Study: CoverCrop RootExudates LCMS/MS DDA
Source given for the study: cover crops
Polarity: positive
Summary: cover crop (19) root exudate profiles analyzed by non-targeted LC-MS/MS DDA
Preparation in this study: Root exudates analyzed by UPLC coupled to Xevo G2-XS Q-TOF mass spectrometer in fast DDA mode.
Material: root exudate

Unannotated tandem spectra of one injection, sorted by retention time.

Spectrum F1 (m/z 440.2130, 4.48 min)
#M/Z|rel_int
104.1035|0.25
116.0389|0.25
121.0936|0.27
125.0075|0.24
128.1113|0.41
142.1254|0.28
144.0974|0.23
157.0984|0.32
184.0733|1.00
185.1597|0.45
185.1740|0.29
208.0688|0.23
240.1609|0.31
250.1118|0.29
293.1800|0.23
339.1726|0.60
353.1111|0.23
365.2204|0.25
387.1212|0.29
404.1787|0.24
423.2600|0.41
440.2104|0.31

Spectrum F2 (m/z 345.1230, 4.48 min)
#M/Z|rel_int
70.0300|0.06
144.0936|0.06
145.0883|0.07
151.1162|0.06
156.0671|0.09
165.0213|0.09
182.1556|0.06
190.0894|0.05
200.1133|0.06
200.9758|0.11
210.1484|0.17
229.0686|1.00
229.0809|0.22
230.0627|0.06
230.0733|0.06
230.0859|0.05
243.0684|0.06
263.1336|0.06
267.0910|0.07
317.0536|0.06
317.0667|0.07
328.1949|0.09

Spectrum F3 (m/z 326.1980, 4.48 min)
#M/Z|rel_int
95.0586|0.07
103.0595|0.06
148.0496|0.14
149.0262|0.09
152.0413|0.07
157.0788|0.08
159.1214|0.07
168.0858|0.13
178.1267|0.07
188.1351|0.10
226.0804|0.09
235.1841|0.07
244.1006|0.61
245.0939|0.19
262.2166|0.18
264.2348|0.17
272.0947|0.07
280.2286|1.00
281.2387|0.25
285.1002|0.10
308.2363|0.12
326.2029|0.08

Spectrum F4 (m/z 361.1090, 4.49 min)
#M/Z|rel_int
133.0751|0.30
149.0247|0.34
187.1203|0.38
201.0503|0.29
213.1549|0.47
217.1001|0.30
221.0755|0.39
229.1390|0.32
233.1640|0.42
235.1478|0.32
245.1319|0.37
255.1039|0.36
259.0343|0.35
273.1215|0.57
273.1349|1.00
283.1063|0.51
287.1015|0.47
301.1187|0.47
303.1819|0.30
304.1067|0.37
321.1451|0.42
344.1656|0.39

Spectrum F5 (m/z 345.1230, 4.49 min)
#M/Z|rel_int
105.0676|0.09
126.0946|0.10
133.0994|0.11
145.0868|0.15
156.0607|0.14
161.0638|0.10
176.0796|0.12
182.1578|0.11
184.0838|0.11
188.1336|0.21
203.0725|0.09
220.1675|0.16
229.0665|1.00
229.0766|0.60
229.1490|0.11
235.1200|0.10
240.0336|0.10
253.0616|0.12
263.1008|0.09
264.1374|0.15
264.1582|0.09
317.0652|0.16

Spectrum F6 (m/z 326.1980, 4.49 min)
#M/Z|rel_int
69.0688|0.05
95.0670|0.05
95.0895|0.06
103.0172|0.06
123.0455|0.05
133.0035|0.06
138.1349|0.10
149.0259|0.05
194.0887|0.09
207.1813|0.06
214.1331|0.05
226.0909|0.18
244.0756|0.10
244.0994|0.49
245.0987|0.06
252.2329|0.06
264.2296|0.08
280.2292|1.00
281.2327|0.05
285.0961|0.05
297.0508|0.08
308.2276|0.06

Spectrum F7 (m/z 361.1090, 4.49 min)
#M/Z|rel_int
149.0232|0.95
149.1368|0.30
169.9987|0.34
171.0067|0.36
207.1797|0.36
215.0994|0.50
227.1295|0.33
229.0926|0.32
233.1553|0.48
246.1456|0.34
257.0478|0.39
260.0892|0.32
261.1022|0.30
274.1907|0.49
277.0702|0.30
279.1323|0.34
281.2372|0.30
283.1056|0.34
303.1865|1.00
304.1255|0.35
316.1915|0.35
343.2134|0.41

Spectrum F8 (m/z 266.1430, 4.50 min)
#M/Z|rel_int
91.0566|0.04
108.0802|0.11
131.0524|0.04
138.0649|0.05
147.1148|0.07
149.0667|0.07
160.0880|0.05
160.1063|0.05
162.1292|0.23
162.1376|0.13
163.0665|0.05
173.0523|0.07
178.0916|0.04
184.0798|0.09
190.1229|0.08
190.1317|0.06
202.1633|0.07
203.1529|0.06
220.1710|1.00
221.1723|0.22
224.1023|0.11
248.1699|0.24

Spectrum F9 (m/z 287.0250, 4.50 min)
#M/Z|rel_int
98.1002|0.31
137.0266|0.34
147.0559|0.55
153.0170|1.00
165.0225|0.96
176.1070|0.46
196.1439|0.35
212.0915|0.40
214.0609|0.31
215.1260|0.71
218.0504|0.34
228.0985|0.33
230.1627|0.31
237.0249|0.31
237.1040|0.38
241.0538|0.44
242.0560|0.46
255.0637|0.40
257.0452|0.29
259.0692|0.63
259.1064|0.33
270.1448|0.36

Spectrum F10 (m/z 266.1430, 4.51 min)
#M/Z|rel_int
105.0714|0.22
108.0836|0.18
121.0635|0.22
134.0839|0.16
138.0569|0.16
140.0984|0.16
140.1107|0.20
146.0926|0.19
149.0221|0.21
153.0713|0.16
162.1288|0.60
162.1368|0.18
165.0916|0.15
166.1361|0.17
202.1611|0.23
202.1728|0.15
211.0554|0.17
220.1655|0.96
220.1767|1.00
221.1782|0.37
239.0310|0.19
248.1661|0.31

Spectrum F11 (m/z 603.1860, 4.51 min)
#M/Z|rel_int
112.1165|0.48
128.0735|0.46
135.0804|0.51
170.0278|0.92
189.0602|0.65
190.0521|0.48
219.0887|0.51
229.1582|0.61
287.0653|0.63
287.0768|0.49
287.1461|0.59
302.0650|0.76
335.1389|0.46
359.1474|0.65
360.0282|0.49
390.0267|0.55
441.1475|0.70
504.2052|0.58
558.3218|1.00
586.2132|0.56
586.2546|0.51
588.1931|0.66

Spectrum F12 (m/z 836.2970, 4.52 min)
#M/Z|rel_int
108.0817|0.03
190.1277|0.09
352.6917|0.01
378.1905|0.02
476.1750|0.01
496.2328|0.02
514.2235|0.01
550.2507|0.05
571.8145|0.03
621.4804|0.01
669.3085|0.06
765.3300|0.02
771.8496|0.01
782.2692|0.31
783.2530|0.03
783.2879|0.05
800.2678|0.02
800.2855|0.04
818.2817|0.05
818.4897|0.02
825.0597|0.04
836.2996|1.00

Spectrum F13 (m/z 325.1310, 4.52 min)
#M/Z|rel_int
70.0293|0.10
97.1108|0.10
106.0695|0.10
137.0529|0.11
138.0564|0.15
152.0001|0.10
159.0877|0.13
164.1233|0.10
165.0725|0.10
184.1115|0.10
201.0639|0.21
209.0914|0.11
244.0613|0.11
244.0959|1.00
261.0648|0.10
267.0287|0.12
272.1720|0.10
273.0193|0.11
280.1652|0.10
289.0721|0.10
307.1505|0.13
308.2236|0.13

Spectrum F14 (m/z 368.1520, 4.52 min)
#M/Z|rel_int
149.0262|0.18
168.0790|0.12
182.0961|0.15
186.1200|0.11
188.1490|0.11
189.0552|0.13
193.1156|0.11
207.0650|0.24
207.0737|0.14
214.0575|0.10
222.1004|0.14
226.0872|0.10
236.1231|0.09
256.1184|0.11
286.1061|1.00
286.1214|0.18
286.1353|0.14
287.1267|0.16
322.1599|0.11
322.2522|0.11
350.1543|0.12
351.2804|0.10

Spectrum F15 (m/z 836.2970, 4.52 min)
#M/Z|rel_int
108.0838|0.02
190.1134|0.02
190.1248|0.04
221.0787|0.01
287.0638|0.01
496.2204|0.04
514.2171|0.01
521.1248|0.01
532.2370|0.04
550.2529|0.03
556.1091|0.01
649.7400|0.01
782.2665|0.35
783.2628|0.07
783.2988|0.04
784.2809|0.02
793.6830|0.01
800.2902|0.01
818.2996|0.05
819.2899|0.02
819.3217|0.02
836.3000|1.00

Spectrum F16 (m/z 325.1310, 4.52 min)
#M/Z|rel_int
104.1138|0.19
109.1055|0.18
114.0968|0.23
138.0576|0.18
151.0442|0.21
171.0710|0.21
171.1122|0.33
171.1249|0.23
187.0828|0.19
204.0962|0.23
205.1477|0.19
210.0470|0.18
226.0885|0.27
239.0947|0.24
244.0859|0.29
244.0967|1.00
244.1091|0.25
251.1571|0.20
277.1917|0.36
280.2256|0.46
290.2151|0.28
308.1344|0.34

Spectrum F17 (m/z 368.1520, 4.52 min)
#M/Z|rel_int
86.0634|0.18
121.0330|0.17
121.1094|0.11
125.0572|0.11
133.0710|0.11
149.0221|0.17
149.0302|0.16
169.0904|0.16
198.1070|0.14
207.0661|0.38
219.1362|0.12
237.1225|0.24
268.1067|0.12
286.1080|1.00
286.1926|0.09
287.1231|0.15
287.1379|0.13
290.1832|0.10
322.1678|0.10
339.1747|0.10
339.1849|0.10
351.2231|0.13

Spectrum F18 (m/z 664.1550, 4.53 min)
#M/Z|rel_int
160.0684|0.04
207.0719|0.06
221.0408|0.03
408.0967|0.04
431.0746|0.03
455.1110|0.07
502.1161|1.00
503.1162|0.20
505.2213|0.04
516.0958|0.04
518.6617|0.04
544.1261|0.56
545.1246|0.05
578.7311|0.03
583.7404|0.06
598.1620|0.03
599.1574|0.05
619.3918|0.03
623.2998|0.03
628.1488|0.05
629.3041|0.04
664.1486|0.03

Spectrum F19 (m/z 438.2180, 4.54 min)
#M/Z|rel_int
135.0889|0.09
149.0271|0.41
150.1304|0.08
189.0528|0.09
207.0650|0.31
207.0760|0.25
215.1598|0.11
229.0665|0.09
246.0516|0.17
253.1519|0.08
283.1548|0.14
293.1978|0.22
305.1370|0.15
339.0566|0.11
339.1411|1.00
340.1422|0.12
360.0790|0.07
367.7401|0.12
374.0639|0.12
402.2139|0.14
420.1615|0.10
421.1891|0.11

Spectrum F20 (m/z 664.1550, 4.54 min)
#M/Z|rel_int
137.0490|0.04
283.1293|0.03
344.0516|0.04
353.3957|0.04
393.0668|0.04
434.0895|0.04
463.2630|0.04
464.2034|0.06
502.1148|1.00
502.1399|0.25
503.1220|0.36
509.1200|0.04
544.1207|0.32
544.1385|0.38
545.1221|0.11
545.1423|0.05
597.2581|0.06
620.4310|0.03
634.4257|0.05
646.1584|0.06
647.3003|0.03
658.3123|0.06

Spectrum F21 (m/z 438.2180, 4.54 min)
#M/Z|rel_int
149.0234|0.94
206.0487|0.23
207.0682|1.00
208.0684|0.34
216.0325|0.45
236.9658|0.26
246.0490|0.27
267.1428|0.25
281.0067|0.53
335.1044|0.39
339.1385|0.37
339.1584|0.87
340.1450|0.24
360.0744|0.30
361.0881|0.27
361.1663|0.24
380.1859|0.24
380.2612|0.26
381.2119|0.27
393.1739|0.26
421.2370|0.25
421.2768|0.34

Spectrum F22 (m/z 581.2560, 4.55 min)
#M/Z|rel_int
173.1413|0.44
184.0720|0.72
207.0682|0.99
260.1951|1.00
263.0723|0.67
265.0913|0.34
311.1010|0.51
316.7342|0.48
318.0799|0.42
330.0460|0.47
403.1819|0.44
425.1649|0.34
437.1413|0.34
447.2240|0.35
465.1479|0.36
479.1431|0.45
495.2483|0.55
509.3224|0.98
524.1691|0.83
545.2318|0.64
563.2325|0.35
564.2991|0.36

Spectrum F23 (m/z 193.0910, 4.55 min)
#M/Z|rel_int
66.0233|0.11
91.0560|0.22
93.0657|0.09
103.0536|0.12
105.0706|0.48
106.0772|0.13
107.0837|0.10
109.0115|0.20
123.0807|0.15
124.0221|0.16
129.0359|0.09
133.0342|0.08
135.0417|0.11
147.1165|0.12
148.0830|0.13
149.0270|0.12
150.0383|0.10
152.0114|0.27
152.0209|1.00
153.0224|0.19
178.0308|0.18
179.0746|0.09

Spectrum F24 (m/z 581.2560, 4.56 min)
#M/Z|rel_int
104.1088|0.22
129.1045|0.26
156.0755|0.21
202.0755|0.38
241.1250|0.41
270.1875|0.18
299.1364|0.21
301.1115|0.18
328.0917|0.18
358.1758|0.22
430.3870|0.20
482.2195|0.18
500.0524|0.26
509.2886|0.20
522.2584|0.18
522.7064|0.32
538.2701|1.00
545.3046|0.28
550.8521|0.19
551.3044|0.20
554.1743|0.44
565.1714|0.22

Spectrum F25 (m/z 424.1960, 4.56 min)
#M/Z|rel_int
99.0144|0.39
119.0922|0.48
130.0902|0.39
133.0651|0.47
149.0257|0.56
154.1201|0.45
161.1316|0.51
167.1139|0.37
183.1231|0.36
189.0644|1.00
207.0652|0.36
214.0852|0.38
265.0947|0.42
265.1172|0.44
277.1161|0.39
306.1642|0.57
309.1812|0.38
341.1308|0.63
352.7188|0.37
364.1803|0.42
407.2183|0.73
424.2017|0.87

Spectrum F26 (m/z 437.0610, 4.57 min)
#M/Z|rel_int
113.0276|0.34
178.0915|0.29
180.1572|0.23
204.9820|1.00
207.0671|0.25
211.0486|0.35
230.0601|0.23
238.1787|0.27
241.0596|0.27
263.0178|0.27
271.0922|0.57
292.2145|0.26
302.1413|0.26
321.1016|0.25
325.0594|0.27
345.2264|0.26
356.0742|0.26
359.0777|0.23
366.0544|0.26
402.1626|0.27
420.1787|0.25
420.2076|0.25

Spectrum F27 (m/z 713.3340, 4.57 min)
#M/Z|rel_int
254.1224|0.02
341.0597|0.02
383.1652|0.02
426.0896|0.02
437.3258|0.02
503.3256|0.02
571.2863|0.02
572.2053|0.03
585.9391|0.02
596.6977|0.01
610.2971|0.02
616.3027|0.02
617.1813|0.03
617.2093|0.03
632.2845|0.02
637.2693|0.02
644.2960|0.04
671.3077|0.02
685.3538|0.02
695.3970|0.02
708.3370|0.02
713.3395|1.00

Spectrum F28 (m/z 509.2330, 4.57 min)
#M/Z|rel_int
128.0985|0.77
149.0210|0.76
184.1043|0.63
193.0843|0.64
207.0623|0.40
217.1669|0.49
237.1083|0.53
239.1839|0.57
273.1872|0.47
281.0230|0.46
281.0639|0.79
312.1617|0.46
327.1672|0.43
381.2555|0.70
384.1245|0.54
407.1694|1.00
423.2023|0.84
428.1435|0.87
439.2410|0.46
439.2602|0.54
449.2221|0.54
481.2064|0.60

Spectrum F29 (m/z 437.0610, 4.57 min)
#M/Z|rel_int
98.1009|0.38
119.0925|0.44
133.1035|0.41
146.1236|0.36
149.0236|0.47
149.0320|0.40
173.0984|0.39
175.0141|0.53
175.1492|0.37
178.9750|0.55
204.9751|0.37
204.9884|0.66
205.9893|0.49
207.0661|1.00
264.1376|0.37
283.1862|0.37
292.2391|0.39
324.1425|0.38
346.1504|0.40
366.2214|0.56
419.2609|0.46
420.2022|0.37

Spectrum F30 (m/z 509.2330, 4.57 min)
#M/Z|rel_int
128.0684|0.42
175.0242|0.33
179.0728|0.34
184.0930|0.59
188.0494|0.38
246.1581|0.33
250.1919|0.33
265.0595|0.28
267.0664|0.30
272.0983|0.61
301.0982|0.34
340.3803|0.29
348.1251|0.37
395.9282|0.33
402.9813|0.32
434.1437|0.80
438.2441|0.47
447.2000|0.34
448.2061|0.31
474.1752|0.31
491.1961|0.34
491.2735|1.00
